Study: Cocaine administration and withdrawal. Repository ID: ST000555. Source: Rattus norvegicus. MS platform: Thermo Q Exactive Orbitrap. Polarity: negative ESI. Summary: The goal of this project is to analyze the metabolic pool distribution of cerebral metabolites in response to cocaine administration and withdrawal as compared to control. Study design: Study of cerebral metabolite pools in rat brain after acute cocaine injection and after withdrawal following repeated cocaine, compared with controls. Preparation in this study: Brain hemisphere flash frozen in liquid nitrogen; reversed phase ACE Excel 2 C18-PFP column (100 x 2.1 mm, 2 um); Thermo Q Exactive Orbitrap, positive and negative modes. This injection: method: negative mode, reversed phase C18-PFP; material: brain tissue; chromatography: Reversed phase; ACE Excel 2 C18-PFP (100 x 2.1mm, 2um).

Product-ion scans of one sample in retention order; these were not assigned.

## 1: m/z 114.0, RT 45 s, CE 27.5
peaks = [(114.1, 100.0)]

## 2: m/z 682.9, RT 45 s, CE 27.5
peaks = [(221.0, 5.7), (281.1, 5.7), (323.0, 5.2), (341.0, 100.0), (502.6, 7.9), (604.8, 3.3), (622.9, 11.4)]

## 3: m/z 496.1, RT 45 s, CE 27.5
peaks = [(154.0, 100.0), (161.0, 6.9), (179.0, 5.6), (340.9, 18.8)]

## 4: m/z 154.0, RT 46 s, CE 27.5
peaks = [(93.1, 1.5), (108.0, 1.0), (109.0, 2.4), (110.1, 2.0), (118.0, 1.0), (136.0, 21.4), (137.0, 22.5), (154.0, 100.0)]

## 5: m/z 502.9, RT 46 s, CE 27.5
peaks = [(179.0, 12.6), (221.1, 20.1), (262.3, 2.9), (263.0, 14.5), (280.9, 27.1), (341.0, 4.3), (425.0, 100.0), (442.9, 4.3), (467.1, 4.2), (484.9, 73.8)]

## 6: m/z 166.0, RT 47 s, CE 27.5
peaks = [(102.0, 1.6), (107.0, 8.3), (121.1, 1.8), (122.0, 1.2), (123.1, 0.8), (124.0, 22.5), (129.0, 0.8), (147.1, 1.6), (148.9, 3.0), (165.9, 100.0)]

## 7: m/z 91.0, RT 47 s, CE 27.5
peaks = [(59.1, 2.3), (71.0, 3.5), (88.9, 1.4), (91.0, 100.0)]

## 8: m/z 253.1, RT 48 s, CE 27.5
peaks = [(88.9, 26.7), (91.1, 12.2), (101.0, 38.1), (113.0, 26.0), (119.0, 35.2), (131.0, 11.7), (143.1, 33.3), (151.0, 12.2), (161.0, 39.6), (179.0, 100.0)]

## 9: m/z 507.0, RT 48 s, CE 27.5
peaks = [(253.1, 100.0)]

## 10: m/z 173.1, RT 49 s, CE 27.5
peaks = [(131.0, 100.0), (155.0, 3.8), (173.1, 16.0)]

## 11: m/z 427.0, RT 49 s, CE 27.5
peaks = [(131.1, 6.0), (173.1, 100.0)]

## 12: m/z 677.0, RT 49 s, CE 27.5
peaks = [(221.0, 3.0), (281.1, 2.9), (323.2, 2.9), (341.0, 30.3), (383.2, 2.4), (424.5, 3.2), (425.2, 11.3), (442.9, 2.9), (485.1, 4.8), (503.1, 100.0)]

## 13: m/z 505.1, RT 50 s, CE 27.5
peaks = [(160.9, 12.3), (179.0, 42.9), (180.0, 17.6), (323.1, 32.0), (324.1, 50.1), (325.2, 11.7), (340.9, 59.1), (342.0, 100.0), (425.9, 37.7), (485.9, 13.3)]

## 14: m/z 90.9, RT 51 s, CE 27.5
peaks = [(59.1, 5.8), (71.0, 8.2), (89.0, 3.5), (91.0, 100.0)]

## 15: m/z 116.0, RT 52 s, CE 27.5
peaks = [(116.0, 100.0)]

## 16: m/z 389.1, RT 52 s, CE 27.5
peaks = [(165.0, 47.5), (285.0, 30.8), (328.0, 15.5), (372.1, 100.0)]

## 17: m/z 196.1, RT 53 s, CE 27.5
peaks = [(59.0, 2.3), (110.1, 4.4), (129.0, 6.1), (134.1, 29.0), (152.0, 4.7), (153.9, 100.0), (155.1, 2.7), (164.9, 10.6), (177.0, 2.3), (178.1, 14.3)]

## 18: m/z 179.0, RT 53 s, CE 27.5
peaks = [(76.9, 0.8), (135.9, 36.2), (137.0, 2.0), (143.0, 1.2), (151.0, 4.7), (161.0, 3.1), (179.0, 100.0)]

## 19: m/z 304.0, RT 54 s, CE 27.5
peaks = [(97.0, 3.2), (109.9, 95.8), (149.1, 4.3), (176.0, 6.4), (180.2, 3.2), (192.8, 4.1), (206.1, 15.7), (222.0, 7.1), (224.0, 100.0), (225.1, 10.0)]

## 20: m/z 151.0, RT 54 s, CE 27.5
peaks = [(107.9, 3.8), (151.0, 100.0)]

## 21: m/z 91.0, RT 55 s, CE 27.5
peaks = [(58.9, 6.2), (70.9, 8.0), (89.0, 4.0), (90.9, 100.0)]

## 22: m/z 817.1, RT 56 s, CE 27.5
peaks = [(323.1, 3.4), (340.9, 13.8), (424.8, 3.3), (503.0, 36.4), (545.2, 9.9), (586.9, 10.2), (604.9, 23.0), (665.0, 100.0)]

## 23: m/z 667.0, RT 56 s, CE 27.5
peaks = [(323.1, 5.9), (340.9, 66.2), (342.1, 10.7), (424.8, 13.2), (425.9, 4.8), (503.0, 100.0), (504.1, 30.0), (587.0, 8.5), (604.9, 11.6), (606.0, 7.6)]

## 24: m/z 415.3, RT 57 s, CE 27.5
peaks = [(143.0, 22.3), (149.0, 4.8), (161.0, 19.3), (178.9, 100.0), (221.0, 10.5), (235.1, 11.5), (253.1, 47.0), (262.0, 22.3), (263.1, 4.7), (355.1, 4.6)]

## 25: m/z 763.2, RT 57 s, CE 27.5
peaks = [(323.0, 19.5), (340.9, 83.6), (383.2, 12.8), (424.8, 16.7), (502.9, 60.5), (545.3, 100.0), (546.3, 16.6), (587.0, 30.9), (601.1, 13.4), (745.2, 33.6)]

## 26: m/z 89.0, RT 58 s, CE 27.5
peaks = [(88.0, 15.6), (88.9, 100.0)]

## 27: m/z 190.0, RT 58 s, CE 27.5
peaks = [(88.9, 8.1), (146.0, 100.0)]

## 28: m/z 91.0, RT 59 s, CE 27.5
peaks = [(58.9, 7.2), (70.9, 9.0), (88.9, 3.7), (91.0, 100.0)]

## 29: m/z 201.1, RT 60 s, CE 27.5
peaks = [(156.0, 100.0)]

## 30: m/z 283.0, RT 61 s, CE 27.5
peaks = [(151.0, 100.0), (152.0, 2.3)]

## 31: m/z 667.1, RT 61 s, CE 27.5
peaks = [(323.1, 11.6), (341.0, 64.6), (342.0, 28.9), (383.1, 24.1), (425.0, 13.5), (442.9, 14.3), (485.1, 17.3), (503.1, 100.0), (504.1, 69.6), (605.9, 17.7)]

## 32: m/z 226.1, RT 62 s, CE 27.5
peaks = [(89.0, 6.8), (110.1, 6.6), (128.1, 5.2), (146.0, 37.4), (154.0, 27.9), (163.1, 2.4), (163.8, 9.9), (165.0, 16.0), (182.1, 22.6), (208.0, 100.0)]

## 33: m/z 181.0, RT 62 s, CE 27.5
peaks = [(122.0, 4.0), (136.9, 6.4), (138.0, 63.7), (139.1, 2.9), (180.9, 100.0)]

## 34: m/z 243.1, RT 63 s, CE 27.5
peaks = [(153.0, 100.0), (183.0, 17.8)]

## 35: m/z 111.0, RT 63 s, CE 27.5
peaks = [(111.0, 100.0)]

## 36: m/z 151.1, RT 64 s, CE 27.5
peaks = [(50.2, 7.0), (100.0, 8.5), (151.0, 100.0)]

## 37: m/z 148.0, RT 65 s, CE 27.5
peaks = [(100.0, 1.4), (104.0, 0.7), (118.9, 3.0), (120.0, 3.9), (128.9, 0.9), (130.0, 1.1), (147.9, 100.0)]

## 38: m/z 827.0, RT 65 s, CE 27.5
peaks = [(323.1, 100.0), (502.5, 6.8), (503.1, 27.1), (545.2, 16.1), (587.0, 39.7), (604.9, 10.6), (665.0, 73.8), (707.2, 18.8), (749.1, 31.4), (766.9, 14.9)]

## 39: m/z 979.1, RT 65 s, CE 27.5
peaks = [(323.1, 10.9), (503.0, 3.8), (587.2, 3.3), (664.9, 25.8), (707.3, 4.4), (749.1, 6.2), (767.0, 8.3), (827.0, 100.0), (828.1, 5.0), (829.1, 6.4)]

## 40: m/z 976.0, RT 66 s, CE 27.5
peaks = [(323.2, 5.7), (502.8, 8.3), (587.2, 3.1), (605.1, 2.3), (665.0, 20.6), (707.2, 5.8), (749.1, 5.9), (766.8, 5.2), (827.0, 100.0)]

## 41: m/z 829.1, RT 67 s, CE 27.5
peaks = [(323.1, 18.3), (340.9, 20.4), (503.0, 52.9), (504.1, 13.3), (545.2, 14.7), (586.9, 19.8), (605.0, 24.1), (665.1, 100.0), (666.1, 33.1), (749.1, 12.3)]

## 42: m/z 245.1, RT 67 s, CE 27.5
peaks = [(83.9, 24.7), (113.0, 6.1), (114.0, 2.2), (126.1, 2.5), (129.1, 11.3), (155.0, 29.4), (171.1, 4.1), (173.9, 100.0), (202.0, 3.2), (203.1, 4.0)]

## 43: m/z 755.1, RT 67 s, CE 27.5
peaks = [(273.0, 6.6), (408.0, 100.0), (409.0, 6.0), (426.0, 6.5), (488.0, 3.0), (620.1, 2.1), (657.1, 2.3)]

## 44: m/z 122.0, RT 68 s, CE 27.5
peaks = [(77.8, 6.8), (122.0, 100.0)]

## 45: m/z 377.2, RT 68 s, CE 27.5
peaks = [(134.0, 4.9), (211.0, 5.7), (346.0, 100.0), (347.0, 13.5)]

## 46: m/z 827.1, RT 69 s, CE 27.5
peaks = [(341.0, 10.9), (383.2, 7.5), (442.9, 10.8), (485.0, 7.0), (503.0, 60.3), (587.0, 12.8), (665.1, 100.0), (707.3, 11.7), (749.1, 34.0), (767.0, 20.6)]

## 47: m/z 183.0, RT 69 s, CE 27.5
peaks = [(164.9, 100.0)]

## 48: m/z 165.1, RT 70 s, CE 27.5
peaks = [(121.0, 2.0), (137.0, 71.6), (138.0, 5.1), (149.0, 1.9), (164.9, 100.0)]

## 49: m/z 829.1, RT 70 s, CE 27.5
peaks = [(323.1, 48.1), (502.9, 46.7), (503.9, 36.6), (586.9, 24.9), (588.0, 22.5), (665.0, 85.9), (666.1, 100.0), (749.1, 17.1), (750.0, 34.4), (768.1, 16.1)]

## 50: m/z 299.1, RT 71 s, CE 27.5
peaks = [(166.9, 100.0), (168.0, 3.5)]

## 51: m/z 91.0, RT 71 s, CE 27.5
peaks = [(59.0, 5.9), (70.9, 10.6), (89.0, 5.5), (90.9, 100.0)]

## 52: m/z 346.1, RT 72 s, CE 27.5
peaks = [(211.0, 100.0), (212.0, 2.2)]

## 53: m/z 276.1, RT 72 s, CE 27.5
peaks = [(101.0, 37.0), (114.0, 36.8), (156.1, 7.0), (161.0, 89.4), (185.9, 100.0), (187.1, 2.2), (214.0, 2.4), (216.1, 10.8), (257.1, 4.0), (258.1, 5.0)]

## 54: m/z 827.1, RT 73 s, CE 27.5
peaks = [(340.9, 11.8), (442.9, 8.9), (503.0, 58.8), (545.1, 6.8), (587.0, 13.0), (605.0, 7.0), (665.0, 100.0), (707.3, 12.6), (749.1, 30.8), (766.9, 19.4)]

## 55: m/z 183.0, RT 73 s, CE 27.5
peaks = [(139.0, 6.7), (164.9, 100.0)]

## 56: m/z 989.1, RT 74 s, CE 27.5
peaks = [(323.1, 12.5), (502.8, 8.9), (587.2, 9.0), (605.0, 6.1), (664.9, 46.3), (707.2, 14.1), (749.1, 16.6), (827.0, 100.0), (911.1, 14.4), (929.0, 5.4)]

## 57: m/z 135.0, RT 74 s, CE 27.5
peaks = [(91.0, 0.9), (91.9, 3.2), (134.9, 100.0)]

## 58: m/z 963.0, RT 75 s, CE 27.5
peaks = [(664.9, 20.6), (707.5, 2.1), (766.9, 8.6), (827.0, 100.0)]

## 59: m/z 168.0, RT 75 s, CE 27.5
peaks = [(123.1, 3.7), (123.9, 100.0), (148.0, 61.1), (168.0, 3.7)]

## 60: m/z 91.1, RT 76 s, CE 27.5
peaks = [(59.0, 7.1), (71.0, 10.3), (88.9, 5.0), (90.9, 100.0)]

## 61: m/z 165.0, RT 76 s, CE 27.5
peaks = [(121.0, 4.2), (136.9, 82.9), (138.0, 6.7), (149.0, 5.5), (164.9, 100.0)]

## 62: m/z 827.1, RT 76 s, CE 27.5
peaks = [(340.9, 14.5), (383.1, 23.3), (442.9, 14.3), (485.2, 33.5), (503.2, 49.5), (545.1, 29.5), (587.0, 16.2), (665.1, 100.0), (749.1, 72.1), (809.0, 35.3)]

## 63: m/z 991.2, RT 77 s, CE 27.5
peaks = [(485.2, 53.3), (486.2, 51.2), (604.9, 13.0), (606.0, 18.0), (664.9, 29.6), (666.0, 54.7), (750.0, 22.6), (827.2, 35.4), (828.1, 100.0), (912.1, 37.0)]

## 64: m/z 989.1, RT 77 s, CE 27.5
peaks = [(485.2, 71.4), (605.0, 27.3), (665.0, 90.8), (707.2, 9.0), (749.0, 28.0), (767.1, 8.9), (827.0, 100.0), (869.3, 9.3), (911.1, 33.3), (929.0, 10.5)]

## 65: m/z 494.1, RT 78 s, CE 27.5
peaks = [(161.0, 89.9), (299.1, 10.5), (434.3, 56.5), (449.2, 9.6), (455.1, 100.0), (455.7, 13.8), (463.0, 10.3), (463.9, 18.1), (476.5, 12.9), (485.1, 18.9)]

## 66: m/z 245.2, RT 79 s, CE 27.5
peaks = [(159.1, 2.2), (185.0, 12.8), (203.0, 100.0), (204.1, 6.9), (228.2, 11.1)]

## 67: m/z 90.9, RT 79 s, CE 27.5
peaks = [(59.0, 6.6), (70.9, 11.3), (89.0, 4.4), (90.9, 100.0)]

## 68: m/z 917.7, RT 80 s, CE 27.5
peaks = [(610.2, 100.0), (622.7, 39.5), (641.6, 21.7), (682.2, 94.7), (691.0, 36.2), (817.0, 31.0), (827.2, 43.1), (873.6, 17.7), (874.4, 15.6)]

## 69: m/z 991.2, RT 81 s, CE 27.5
peaks = [(503.0, 17.8), (604.9, 16.3), (605.9, 22.7), (665.0, 55.4), (666.1, 84.5), (749.0, 17.8), (750.1, 28.5), (827.0, 40.0), (828.1, 100.0), (912.2, 49.3)]

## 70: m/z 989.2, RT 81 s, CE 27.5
peaks = [(503.0, 21.8), (545.2, 23.8), (604.9, 25.2), (665.0, 86.0), (707.3, 12.1), (748.9, 23.6), (767.0, 21.0), (827.0, 100.0), (911.2, 33.6), (971.1, 21.0)]

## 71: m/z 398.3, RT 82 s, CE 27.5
peaks = [(175.0, 3.8), (218.0, 100.0), (219.0, 8.7)]

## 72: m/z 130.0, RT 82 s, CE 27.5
peaks = [(130.1, 100.0)]

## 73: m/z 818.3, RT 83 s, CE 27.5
peaks = [(484.9, 4.4), (626.3, 4.6), (656.1, 25.5), (677.3, 16.4), (698.1, 24.0), (707.2, 22.9), (737.1, 100.0), (758.3, 55.2), (779.3, 74.7), (788.1, 41.0)]

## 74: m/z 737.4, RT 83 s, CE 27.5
peaks = [(575.1, 13.4), (596.3, 12.5), (617.3, 17.9), (626.1, 14.0), (656.1, 100.0), (677.2, 60.1), (677.8, 5.1), (698.1, 81.1), (698.7, 11.0), (707.1, 69.7)]

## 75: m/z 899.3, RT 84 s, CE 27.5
peaks = [(698.3, 7.1), (737.2, 45.0), (758.3, 23.3), (779.3, 25.7), (788.1, 19.4), (818.1, 100.0), (827.1, 8.3), (839.2, 62.7), (860.2, 88.3), (869.2, 43.4)]

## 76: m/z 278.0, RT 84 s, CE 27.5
peaks = [(101.0, 6.0), (115.9, 11.7), (158.1, 7.7), (161.0, 10.3), (188.1, 100.0), (200.1, 3.4), (218.1, 11.6), (230.1, 46.4), (259.9, 12.4)]

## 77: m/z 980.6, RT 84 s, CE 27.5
peaks = [(779.5, 11.8), (818.2, 43.5), (818.8, 12.6), (839.3, 23.0), (860.4, 30.5), (869.2, 19.7), (899.3, 100.0), (920.3, 45.7), (941.3, 53.9), (950.2, 15.6)]

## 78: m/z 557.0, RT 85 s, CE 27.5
peaks = [(188.0, 12.5), (230.1, 4.1), (278.1, 100.0)]

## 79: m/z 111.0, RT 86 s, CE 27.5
peaks = [(111.1, 100.0)]

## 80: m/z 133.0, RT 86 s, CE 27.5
peaks = [(133.1, 100.0)]

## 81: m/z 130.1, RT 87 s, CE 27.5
peaks = [(130.2, 100.0)]

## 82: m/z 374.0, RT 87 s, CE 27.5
peaks = [(243.0, 100.0)]

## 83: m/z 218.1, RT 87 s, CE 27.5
peaks = [(87.9, 100.0), (146.0, 7.0)]

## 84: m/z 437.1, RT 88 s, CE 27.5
peaks = [(218.1, 100.0)]

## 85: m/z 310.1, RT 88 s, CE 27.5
peaks = [(101.0, 3.5), (148.0, 11.1), (161.0, 2.6), (190.1, 3.3), (220.0, 100.0), (232.1, 2.1), (250.0, 7.9), (262.1, 62.0), (289.7, 8.7), (291.9, 5.9)]

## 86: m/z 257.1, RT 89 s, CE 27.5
peaks = [(124.9, 100.0)]

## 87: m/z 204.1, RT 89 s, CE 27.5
peaks = [(160.0, 100.0), (161.0, 6.2)]

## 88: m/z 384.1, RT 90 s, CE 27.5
peaks = [(128.9, 6.8), (134.9, 100.0), (135.9, 3.7), (176.0, 16.8), (188.0, 21.9), (248.0, 72.1), (249.0, 4.6), (254.1, 31.1), (255.1, 6.0), (283.1, 5.1)]

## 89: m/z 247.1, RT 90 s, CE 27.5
peaks = [(117.9, 100.0), (128.0, 49.0)]

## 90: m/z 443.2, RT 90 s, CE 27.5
peaks = [(326.1, 84.5), (327.3, 16.1), (355.2, 13.0), (357.2, 26.0), (381.2, 50.8), (399.2, 66.1), (400.4, 32.2), (401.1, 100.0), (402.1, 21.9), (425.2, 30.2)]

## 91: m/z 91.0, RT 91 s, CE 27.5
peaks = [(58.9, 6.5), (71.0, 8.9), (88.9, 5.1), (90.9, 100.0)]

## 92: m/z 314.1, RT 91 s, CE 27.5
peaks = [(152.0, 100.0)]

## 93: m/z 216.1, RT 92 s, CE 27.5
peaks = [(79.9, 16.2), (80.8, 14.7), (95.9, 2.7), (136.0, 100.0), (137.1, 8.4), (196.9, 2.9), (216.0, 13.4)]

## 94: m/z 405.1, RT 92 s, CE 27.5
peaks = [(164.7, 61.8), (182.9, 90.0), (205.8, 62.1), (225.0, 97.2), (302.1, 58.3), (314.2, 41.4), (318.1, 37.5), (360.2, 42.9), (361.1, 90.2), (386.0, 100.0)]

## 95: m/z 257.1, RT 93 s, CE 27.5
peaks = [(152.1, 6.2), (166.9, 100.0), (168.0, 8.5), (208.9, 4.1)]

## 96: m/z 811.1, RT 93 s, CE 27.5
peaks = [(405.1, 100.0)]

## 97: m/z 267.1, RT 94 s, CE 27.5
peaks = [(135.1, 100.0)]

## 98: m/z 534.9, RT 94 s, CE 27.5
peaks = [(267.1, 100.0)]

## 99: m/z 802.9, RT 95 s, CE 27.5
peaks = [(267.1, 52.5), (535.0, 100.0)]

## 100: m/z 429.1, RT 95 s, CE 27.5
peaks = [(134.9, 100.0), (136.0, 2.4)]

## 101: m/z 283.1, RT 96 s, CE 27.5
peaks = [(151.0, 100.0), (152.0, 2.8)]

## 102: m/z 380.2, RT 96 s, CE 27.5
peaks = [(146.0, 4.1), (200.1, 2.3), (263.1, 5.4), (290.1, 3.4), (308.1, 100.0), (309.2, 12.5), (362.1, 21.3), (363.2, 2.4)]

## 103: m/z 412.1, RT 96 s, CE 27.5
peaks = [(128.0, 7.9), (134.9, 32.5), (283.0, 100.0)]

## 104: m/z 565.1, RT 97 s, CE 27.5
peaks = [(282.1, 100.0)]

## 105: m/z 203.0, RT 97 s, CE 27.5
peaks = [(96.9, 4.3), (121.0, 3.7), (122.9, 50.9), (124.1, 3.5), (172.8, 100.0), (173.9, 6.1), (202.9, 8.4)]

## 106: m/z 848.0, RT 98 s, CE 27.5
peaks = [(282.0, 43.0), (563.5, 2.5), (564.3, 25.3), (565.1, 100.0), (803.2, 3.0), (829.3, 3.8)]

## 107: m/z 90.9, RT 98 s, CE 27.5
peaks = [(59.0, 6.5), (70.9, 10.2), (88.8, 4.0), (90.9, 100.0)]

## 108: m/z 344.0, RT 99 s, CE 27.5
peaks = [(190.0, 37.2), (233.9, 6.8), (244.9, 3.5), (257.9, 5.3), (282.0, 21.1), (285.1, 8.7), (298.9, 6.0), (300.1, 100.0), (302.2, 13.9), (326.2, 6.4)]

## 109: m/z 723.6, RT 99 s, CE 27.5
peaks = [(454.1, 100.0), (455.0, 31.5), (472.7, 40.7), (488.1, 40.6), (646.2, 36.6), (678.3, 43.8), (681.7, 30.2), (693.7, 48.6), (704.3, 85.5), (705.1, 44.8)]

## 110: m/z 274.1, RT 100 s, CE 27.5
peaks = [(173.0, 10.2), (230.1, 100.0)]

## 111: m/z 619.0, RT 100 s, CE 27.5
peaks = [(186.1, 2.1), (230.1, 16.3), (274.1, 100.0)]

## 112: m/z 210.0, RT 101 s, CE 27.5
peaks = [(192.1, 100.0)]

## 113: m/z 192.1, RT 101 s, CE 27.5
peaks = [(121.0, 10.8), (133.0, 9.9), (149.1, 21.8), (150.0, 100.0), (151.0, 9.9), (165.1, 6.1), (174.1, 26.0), (175.1, 2.3), (192.0, 77.9)]

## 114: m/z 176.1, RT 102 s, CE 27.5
peaks = [(129.0, 1.5), (131.1, 0.8), (148.1, 5.3), (176.0, 100.0)]

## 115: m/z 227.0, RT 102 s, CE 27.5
peaks = [(183.1, 100.0), (184.0, 4.8)]

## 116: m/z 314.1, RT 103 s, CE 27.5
peaks = [(270.1, 100.0)]

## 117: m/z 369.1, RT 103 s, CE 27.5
peaks = [(169.0, 12.2), (181.1, 17.6), (199.1, 59.0), (202.1, 60.8), (243.0, 62.2), (249.1, 17.9), (261.0, 46.3), (271.2, 20.3), (279.1, 17.6), (352.0, 100.0)]

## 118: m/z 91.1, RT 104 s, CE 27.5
peaks = [(59.0, 6.4), (71.0, 11.1), (88.9, 5.1), (90.9, 100.0)]
